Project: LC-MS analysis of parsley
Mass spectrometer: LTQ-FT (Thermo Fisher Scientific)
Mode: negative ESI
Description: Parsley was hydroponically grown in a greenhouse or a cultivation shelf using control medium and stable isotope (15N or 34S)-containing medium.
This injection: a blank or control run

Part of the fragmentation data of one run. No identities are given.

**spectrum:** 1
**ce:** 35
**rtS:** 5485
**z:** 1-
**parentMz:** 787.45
MZ	Abund
456.16	100
457.31	54
749.43	6
750.45	7
751.52	19
769.10	13
787.80	7
END

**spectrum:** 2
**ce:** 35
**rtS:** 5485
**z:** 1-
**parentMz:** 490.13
MZ	Abund
454.30	100
472.72	6
END

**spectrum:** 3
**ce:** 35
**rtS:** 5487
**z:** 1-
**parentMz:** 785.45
MZ	Abund
439.39	6
454.24	100
455.30	42
748.54	10
749.58	19
END

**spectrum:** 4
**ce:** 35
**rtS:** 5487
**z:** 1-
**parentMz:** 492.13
MZ	Abund
454.23	51
455.24	37
456.25	100
END

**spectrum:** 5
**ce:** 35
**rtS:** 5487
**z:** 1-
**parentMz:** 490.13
MZ	Abund
454.21	100
END

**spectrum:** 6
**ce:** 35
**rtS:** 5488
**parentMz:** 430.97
MZ	Abund
168.90	46
206.92	12
281.00	100
339.37	14
343.34	17
385.86	13
395.25	12
412.70	58
413.46	44
430.77	30
END

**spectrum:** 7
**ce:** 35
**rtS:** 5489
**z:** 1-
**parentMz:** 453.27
MZ	Abund
407.39	100
435.06	7
END

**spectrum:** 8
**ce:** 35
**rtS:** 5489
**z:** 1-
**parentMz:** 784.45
MZ	Abund
454.25	100
455.38	28
749.56	7
END

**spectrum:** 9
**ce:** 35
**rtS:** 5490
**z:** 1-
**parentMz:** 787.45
MZ	Abund
454.42	12
455.14	5
456.29	100
457.26	53
729.31	4
749.69	19
750.66	12
751.67	12
756.52	6
769.06	9
END

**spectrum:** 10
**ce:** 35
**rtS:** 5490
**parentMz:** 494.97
MZ	Abund
431.04	100
456.24	8
458.29	8
476.51	8
END

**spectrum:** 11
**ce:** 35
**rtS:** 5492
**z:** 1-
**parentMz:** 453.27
MZ	Abund
407.33	100
435.14	4
END

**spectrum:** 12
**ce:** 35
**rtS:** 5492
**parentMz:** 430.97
MZ	Abund
168.99	72
231.03	14
281.13	69
339.28	14
340.41	42
341.33	13
385.16	14
386.81	26
412.38	13
413.08	100
END

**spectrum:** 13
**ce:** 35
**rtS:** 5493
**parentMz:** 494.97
MZ	Abund
431.06	100
456.20	6
458.34	6
476.46	8
477.44	4
END

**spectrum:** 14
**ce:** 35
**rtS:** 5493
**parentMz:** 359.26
MZ	Abund
341.29	100
END

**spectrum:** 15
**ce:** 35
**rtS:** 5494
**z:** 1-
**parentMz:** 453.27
MZ	Abund
407.45	100
435.03	5
END

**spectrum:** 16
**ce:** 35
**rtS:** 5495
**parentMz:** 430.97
MZ	Abund
169.01	40
280.95	74
340.31	16
341.41	9
342.30	10
343.22	17
384.81	19
385.52	11
389.34	8
413.05	100
END

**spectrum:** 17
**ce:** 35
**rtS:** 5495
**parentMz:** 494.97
MZ	Abund
431.15	100
456.33	5
458.35	7
476.41	7
477.38	4
END

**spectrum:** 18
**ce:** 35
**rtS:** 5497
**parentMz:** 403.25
MZ	Abund
149.13	12
223.42	6
314.83	6
339.38	42
357.06	9
359.20	15
375.82	7
385.24	69
386.09	8
387.38	100
END

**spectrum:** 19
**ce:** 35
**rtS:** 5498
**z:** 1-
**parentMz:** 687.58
MZ	Abund
641.66	100
669.30	6
678.45	4
687.84	4
END

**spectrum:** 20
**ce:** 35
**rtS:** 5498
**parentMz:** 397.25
MZ	Abund
313.26	7
325.29	47
343.34	84
353.06	28
358.99	8
361.11	12
362.09	8
377.24	8
379.11	100
380.14	28
END

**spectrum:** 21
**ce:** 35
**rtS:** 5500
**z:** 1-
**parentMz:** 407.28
MZ	Abund
343.42	7
389.34	100
END

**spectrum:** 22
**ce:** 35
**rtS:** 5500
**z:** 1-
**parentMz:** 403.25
MZ	Abund
148.92	11
150.87	17
337.38	11
339.36	60
356.90	25
359.22	18
361.17	11
385.37	100
386.53	14
387.41	82
END

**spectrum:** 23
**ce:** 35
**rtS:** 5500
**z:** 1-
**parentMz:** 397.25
MZ	Abund
131.17	11
325.35	12
335.25	10
343.45	73
353.19	29
354.45	12
359.53	10
361.20	17
379.05	100
380.02	22
END

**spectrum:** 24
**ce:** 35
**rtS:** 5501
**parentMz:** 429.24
MZ	Abund
339.39	100
341.32	44
371.31	23
375.09	19
383.26	17
385.86	27
393.06	24
411.04	78
413.45	22
414.54	19
END

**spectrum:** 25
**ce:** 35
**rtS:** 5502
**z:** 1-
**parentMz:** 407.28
MZ	Abund
343.36	8
389.34	100
END

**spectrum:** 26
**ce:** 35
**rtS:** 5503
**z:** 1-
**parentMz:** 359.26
MZ	Abund
341.32	100
END

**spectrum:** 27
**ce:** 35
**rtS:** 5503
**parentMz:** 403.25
MZ	Abund
253.65	12
289.28	11
327.31	9
331.45	10
339.23	67
357.21	25
359.34	9
385.25	100
386.31	9
387.44	64
END

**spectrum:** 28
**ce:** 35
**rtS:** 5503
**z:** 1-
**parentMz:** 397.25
MZ	Abund
194.93	8
325.45	31
329.37	9
343.47	100
351.13	6
353.12	30
354.27	7
361.17	10
379.13	83
380.01	38
END

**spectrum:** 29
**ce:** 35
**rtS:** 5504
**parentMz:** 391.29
MZ	Abund
327.47	16
337.29	8
344.68	10
345.32	100
373.36	67
374.48	7
END

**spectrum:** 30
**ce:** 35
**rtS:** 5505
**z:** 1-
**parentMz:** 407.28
MZ	Abund
343.41	10
389.35	100
END

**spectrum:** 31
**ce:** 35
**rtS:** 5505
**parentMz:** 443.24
MZ	Abund
335.33	11
337.53	11
353.42	20
355.51	9
371.17	11
387.40	100
389.48	20
399.39	32
407.36	19
425.31	34
END

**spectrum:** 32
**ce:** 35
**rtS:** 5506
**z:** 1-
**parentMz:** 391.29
MZ	Abund
327.38	17
337.29	5
345.28	100
373.27	50
374.36	8
375.38	5
END

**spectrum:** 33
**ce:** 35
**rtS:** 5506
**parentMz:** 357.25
MZ	Abund
215.16	4
229.06	5
299.42	6
310.42	5
323.42	6
339.26	100
341.39	16
END

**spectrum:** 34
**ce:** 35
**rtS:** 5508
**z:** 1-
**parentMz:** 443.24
MZ	Abund
213.04	6
271.06	8
293.11	9
353.37	15
387.50	100
389.38	15
398.82	7
399.49	9
407.46	6
424.98	31
END

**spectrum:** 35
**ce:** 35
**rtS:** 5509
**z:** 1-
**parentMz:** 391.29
MZ	Abund
327.37	16
337.10	19
345.18	100
347.24	4
373.29	34
374.30	10
375.17	6
END

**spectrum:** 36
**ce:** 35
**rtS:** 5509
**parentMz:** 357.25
MZ	Abund
187.09	4
229.21	5
243.18	5
257.19	4
285.16	10
323.33	5
339.34	100
341.36	14
END

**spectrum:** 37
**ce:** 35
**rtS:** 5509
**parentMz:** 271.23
MZ	Abund
183.23	6
211.05	6
225.13	100
227.10	15
228.11	5
229.15	5
243.19	6
244.15	5
253.20	60
255.18	6
END

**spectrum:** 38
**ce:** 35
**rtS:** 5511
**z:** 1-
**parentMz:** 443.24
MZ	Abund
293.03	19
337.50	11
353.42	24
371.12	18
381.49	11
387.38	100
389.46	25
399.39	16
407.46	16
425.18	15
END

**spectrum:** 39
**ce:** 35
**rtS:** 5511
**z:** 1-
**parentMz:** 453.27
MZ	Abund
408.31	100
436.21	5
END

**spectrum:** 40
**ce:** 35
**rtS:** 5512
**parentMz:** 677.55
MZ	Abund
374.04	27
380.75	20
519.26	33
592.90	30
605.07	42
631.50	21
641.34	64
659.50	100
660.44	66
666.14	21
END

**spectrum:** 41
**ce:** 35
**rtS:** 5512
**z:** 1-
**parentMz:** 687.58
MZ	Abund
581.16	25
596.47	9
605.90	10
630.88	10
642.24	79
642.97	100
644.14	11
652.37	18
665.54	15
670.19	34
END

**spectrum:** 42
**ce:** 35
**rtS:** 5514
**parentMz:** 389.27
MZ	Abund
343.25	4
371.33	100
372.35	13
373.38	14
END

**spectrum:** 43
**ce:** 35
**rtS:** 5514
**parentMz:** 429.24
MZ	Abund
281.35	17
325.13	19
339.34	74
341.37	43
343.16	15
357.53	22
382.48	21
384.94	35
393.23	18
411.13	100
END

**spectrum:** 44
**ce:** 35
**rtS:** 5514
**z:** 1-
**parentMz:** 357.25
MZ	Abund
243.22	5
285.25	4
299.19	6
315.27	5
323.29	7
339.28	100
341.26	16
END

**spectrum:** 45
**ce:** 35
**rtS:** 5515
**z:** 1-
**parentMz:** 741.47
MZ	Abund
277.16	5
278.12	9
405.25	10
413.54	5
414.50	5
505.33	63
506.36	100
507.35	66
697.55	16
726.07	7
END

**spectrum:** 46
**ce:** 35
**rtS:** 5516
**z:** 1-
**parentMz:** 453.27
MZ	Abund
407.42	100
434.95	5
END

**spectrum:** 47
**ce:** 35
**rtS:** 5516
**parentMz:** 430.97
MZ	Abund
169.01	80
281.06	90
340.22	45
342.39	51
386.96	27
411.03	26
412.84	100
413.51	64
415.37	24
430.96	29
END

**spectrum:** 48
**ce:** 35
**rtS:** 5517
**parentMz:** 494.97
MZ	Abund
431.04	100
456.25	9
477.27	10
END

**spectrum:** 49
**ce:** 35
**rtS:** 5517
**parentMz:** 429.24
MZ	Abund
223.28	15
339.30	100
341.36	72
343.13	23
357.44	20
383.29	15
385.21	15
386.07	19
411.15	87
419.66	14
END

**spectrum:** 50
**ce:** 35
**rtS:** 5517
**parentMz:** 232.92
MZ	Abund
214.91	100
END

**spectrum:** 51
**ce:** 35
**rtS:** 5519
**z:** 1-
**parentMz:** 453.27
MZ	Abund
407.35	100
435.10	6
END

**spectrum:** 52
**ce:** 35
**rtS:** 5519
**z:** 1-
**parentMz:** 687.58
MZ	Abund
559.35	4
641.00	9
641.70	100
669.11	9
669.88	7
670.84	7
END

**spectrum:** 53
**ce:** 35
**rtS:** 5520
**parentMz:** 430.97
MZ	Abund
169.04	73
257.15	36
280.99	100
342.48	18
351.15	16
384.58	19
387.29	30
388.38	30
412.71	72
413.56	67
END

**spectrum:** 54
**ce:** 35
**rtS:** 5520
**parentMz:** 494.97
MZ	Abund
431.11	100
456.20	11
458.28	7
476.47	5
END

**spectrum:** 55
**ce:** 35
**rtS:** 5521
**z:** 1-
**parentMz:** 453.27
MZ	Abund
407.36	100
435.05	7
END

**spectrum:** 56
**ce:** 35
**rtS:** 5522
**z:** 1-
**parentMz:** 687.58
MZ	Abund
619.17	4
630.55	5
641.22	18
641.87	100
669.46	7
687.85	5
END

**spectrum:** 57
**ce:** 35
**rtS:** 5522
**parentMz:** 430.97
MZ	Abund
168.93	50
262.37	19
281.06	71
339.40	22
340.28	20
371.51	17
387.13	17
395.20	17
411.18	17
413.16	100
END

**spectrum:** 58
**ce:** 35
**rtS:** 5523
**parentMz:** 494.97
MZ	Abund
431.06	100
456.35	12
457.44	5
458.28	7
476.42	7
477.28	5
END

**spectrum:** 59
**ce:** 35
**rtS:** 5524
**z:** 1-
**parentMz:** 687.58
MZ	Abund
641.74	100
669.41	17
671.33	5
END

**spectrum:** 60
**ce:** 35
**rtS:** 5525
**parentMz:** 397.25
MZ	Abund
267.29	7
312.40	9
315.25	8
335.43	8
343.47	69
352.96	34
361.16	8
377.18	11
379.07	100
380.01	35
END
